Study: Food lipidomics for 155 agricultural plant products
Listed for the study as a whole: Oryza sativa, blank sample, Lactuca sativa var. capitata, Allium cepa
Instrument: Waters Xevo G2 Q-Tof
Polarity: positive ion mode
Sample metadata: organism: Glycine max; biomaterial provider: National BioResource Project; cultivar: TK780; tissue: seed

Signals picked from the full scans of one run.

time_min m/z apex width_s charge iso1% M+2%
0.84 262.166 1.1e3 6 - - -
0.84 223.132 1.0e3 2 - - -
0.84 253.148 1.0e3 1 - - -
0.84 318.195 9.2e2 3 - - -
0.84 253.179 8.7e2 4 - - -
0.84 270.172 8.3e2 2 - - -
0.84 251.165 7.0e2 3 - - -
0.84 151.098 6.2e2 3 - - -
0.85 239.163 9.2e2 1 - - -
0.85 129.102 8.3e2 14 - - -
0.85 304.175 8.1e2 4 - - -
0.85 271.192 6.7e2 3 - - -
0.85 285.173 5.8e2 3 - - -
0.85 141.091 9.3e2 3 - - -
0.85 267.150 8.1e2 3 - - -
0.86 165.088 1.2e3 2 - - -
0.86 245.139 8.4e2 3 - - -
0.86 280.162 8.2e2 2 - - -
0.86 269.175 7.7e2 7 - - -
0.86 239.128 7.3e2 4 - - -
0.86 181.086 5.6e2 4 - - -
0.86 290.162 8.8e2 1 - - -
0.86 107.072 6.3e2 2 - - -
0.86 201.113 1.0e3 9 - - -
0.86 218.142 8.7e2 2 - - -
0.86 187.096 5.9e2 2 - - -
0.86 302.198 5.8e2 1 - - -
0.87 195.103 1.2e3 4 - - -
0.87 137.096 7.4e2 4 - - -
0.87 253.184 7.1e2 3 - - -
0.87 229.105 6.8e2 2 - - -
0.87 225.187 6.4e2 9 - - -
0.87 171.102 8.9e2 7 - - -
0.88 243.125 6.5e2 5 - - -
0.88 111.082 6.3e2 5 - - -
0.88 130.160 6.1e2 8 - - -
0.88 103.953 5.7e2 2 - - -
0.89 227.203 1.2e3 4 - - -
0.89 153.090 8.4e2 2 - - -
0.89 299.146 8.4e2 2 - - -
0.89 257.140 7.2e2 3 - - -
0.89 217.106 6.6e2 2 - - -
0.89 274.165 1.0e3 4 - - -
0.89 211.098 7.7e2 3 - - -
0.89 169.123 6.3e2 2 - - -
0.89 269.248 1.2e3 7 - - -
0.89 141.092 1.0e3 3 - - -
0.89 139.052 8.9e2 2 - - -
0.89 391.283 8.4e2 2 - - -
0.90 229.144 1.7e3 9 - - -
0.90 260.149 1.2e3 6 - - -
0.90 193.119 7.8e2 2 - - -
0.90 127.075 7.2e2 3 - - -
0.90 195.138 8.3e2 4 - - -
0.90 271.188 8.3e2 2 - - -
0.90 223.137 7.3e2 3 - - -
0.90 185.113 6.0e2 4 - - -
0.90 272.143 6.0e2 2 - - -
0.91 260.151 1.4e3 5 - - -
0.91 237.112 8.4e2 1 - - -
0.91 228.133 5.9e2 2 - - -
0.91 251.182 7.2e2 2 - - -
0.92 229.106 9.0e2 1 - - -
0.92 193.124 8.8e2 4 - - -
0.92 197.154 7.8e2 6 - - -
0.92 199.134 5.8e2 2 - - -
0.92 255.160 1.6e3 15 - - -
0.92 239.127 1.2e3 5 - - -
0.92 288.178 1.2e3 5 - - -
0.92 255.197 7.5e2 5 - - -
0.92 272.149 6.4e2 1 - - -
0.92 265.106 6.1e2 2 - - -
0.92 165.127 6.0e2 2 - - -
0.92 239.132 1.7e3 2 - - -
0.92 295.196 7.5e2 3 - - -
0.93 213.113 1.6e3 19 - - -
0.93 253.144 8.3e2 2 - - -
0.93 244.156 8.2e2 2 - - -
0.93 227.165 6.6e2 3 - - -
0.93 151.096 6.2e2 4 - - -
0.93 185.085 6.1e2 2 - - -
0.93 225.106 7.6e2 2 - - -
0.93 257.135 6.6e2 2 - - -
0.94 213.152 7.9e2 4 - - -
0.94 241.103 7.1e2 2 - - -
0.94 139.111 5.8e2 4 - - -
0.94 101.060 7.7e2 2 - - -
0.94 213.187 6.7e2 6 - - -
0.94 246.132 5.7e2 3 - - -
0.95 155.070 6.1e2 9 - - -
0.95 245.135 1.1e3 3 - - -
0.95 229.109 7.4e2 4 - - -
0.95 237.182 6.8e2 3 - - -
0.95 239.165 6.7e2 13 - - -
0.95 258.129 6.6e2 2 - - -
0.95 267.153 1.1e3 4 - - -
0.95 245.140 8.2e2 2 - - -
0.95 130.160 6.6e2 1 - - -
0.95 181.089 6.5e2 2 - - -
0.96 225.150 1.1e3 12 - - -
0.96 119.092 7.0e2 1 - - -
0.96 251.131 6.7e2 1 - - -
0.96 288.183 8.5e2 1 - - -
0.96 195.128 8.4e2 2 - - -
0.96 199.096 8.3e2 4 - - -
0.96 391.280 7.0e2 4 - - -
0.96 137.095 7.0e2 1 - - -
0.97 229.147 1.6e3 5 - - -
0.97 185.082 8.8e2 4 - - -
0.97 227.201 7.9e2 6 - - -
0.97 301.161 7.2e2 1 - - -
0.97 228.197 1.8e3 12 - - -
0.97 139.048 1.3e3 2 - - -
0.97 251.161 8.2e2 2 - - -
0.97 169.122 7.9e2 6 - - -
0.97 255.121 6.8e2 4 - - -
0.97 304.174 5.9e2 4 - - -
0.97 290.157 5.7e2 3 - - -
0.98 260.154 1.2e3 3 - - -
0.98 197.156 9.4e2 6 - - -
0.98 217.108 7.0e2 5 - - -
0.98 209.189 6.2e2 3 - - -
0.98 213.146 1.3e3 2 - - -
0.98 251.128 9.7e2 4 - - -
0.98 267.158 9.6e2 1 - - -
0.98 318.191 8.0e2 7 - - -
0.98 269.173 7.8e2 4 - - -
0.98 285.174 6.6e2 6 - - -
0.98 119.087 6.3e2 2 - - -
0.98 257.139 5.9e2 3 - - -
0.99 201.111 9.6e2 5 - - -
0.99 129.099 8.5e2 3 - - -
0.99 223.169 7.9e2 2 - - -
0.99 265.144 6.7e2 2 - - -
1.00 171.148 1.2e3 5 - - -
1.00 179.108 1.0e3 5 - - -
1.00 225.113 9.8e2 3 - - -
1.00 391.285 8.7e2 4 - - -
1.00 257.143 6.6e2 4 - - -
1.00 111.084 6.6e2 3 - - -
1.00 181.124 6.2e2 10 - - -
1.00 271.187 6.2e2 5 - - -
1.00 171.102 1.3e3 5 - - -
1.00 139.052 7.7e2 4 - - -
1.00 183.134 5.9e2 2 - - -
1.00 287.185 7.3e2 2 - - -
1.01 260.149 1.5e3 3 - - -
1.01 311.295 6.1e2 4 - - -
1.01 253.141 1.1e3 6 - - -
1.01 232.150 1.0e3 2 - - -
1.01 197.118 9.5e2 14 - - -
1.01 262.163 8.5e2 6 - - -
1.01 271.193 6.6e2 2 - - -
1.01 302.199 6.0e2 5 - - -
1.02 187.097 7.4e2 6 - - -
1.02 125.060 6.1e2 2 - - -
1.02 199.166 6.0e2 1 - - -
1.02 173.083 5.8e2 4 - - -
1.02 157.087 1.3e3 5 - - -
1.02 255.153 1.0e3 2 - - -
1.02 227.207 7.4e2 3 - - -
1.02 213.151 7.4e2 12 - - -
1.02 257.138 5.7e2 2 - - -
1.03 288.181 1.2e3 7 - - -
1.03 225.108 8.0e2 2 - - -
1.03 272.143 6.8e2 2 - - -
1.03 271.155 6.4e2 5 - - -
1.03 255.160 1.2e3 10 - - -
1.03 251.188 1.1e3 2 - - -
1.03 262.166 1.0e3 2 - - -
1.03 259.157 7.8e2 1 - - -
1.03 295.191 5.7e2 2 - - -
1.04 245.141 8.6e2 3 - - -
1.04 248.148 7.9e2 2 - - -
1.04 179.144 6.2e2 2 - - -
1.04 195.140 1.1e3 4 - - -
1.04 241.141 7.7e2 3 - - -
1.04 199.131 6.1e2 2 - - -
1.04 229.141 1.1e3 2 - - -
1.04 277.186 7.1e2 1 - - -
1.04 199.097 6.8e2 11 - - -
1.04 272.150 5.9e2 2 - - -
1.05 195.103 1.0e3 2 - - -
1.05 181.122 7.7e2 4 - - -
1.05 165.092 6.5e2 8 - - -
1.05 218.137 6.1e2 2 - - -
1.05 171.151 1.0e3 6 - - -
1.05 256.162 7.1e2 3 - - -
1.06 251.184 1.1e3 3 - - -
1.06 139.051 1.0e3 3 - - -
1.06 183.137 7.0e2 1 - - -
1.06 253.102 5.9e2 2 - - -
1.06 167.106 1.6e3 6 - - -
1.06 297.238 8.9e2 4 - - -
1.06 262.159 6.0e2 2 - - -
1.07 269.249 1.4e3 11 - - -
1.07 257.139 9.3e2 1 - - -
1.07 283.153 8.2e2 2 - - -
1.07 193.122 6.4e2 3 - - -
1.07 181.089 6.1e2 2 - - -
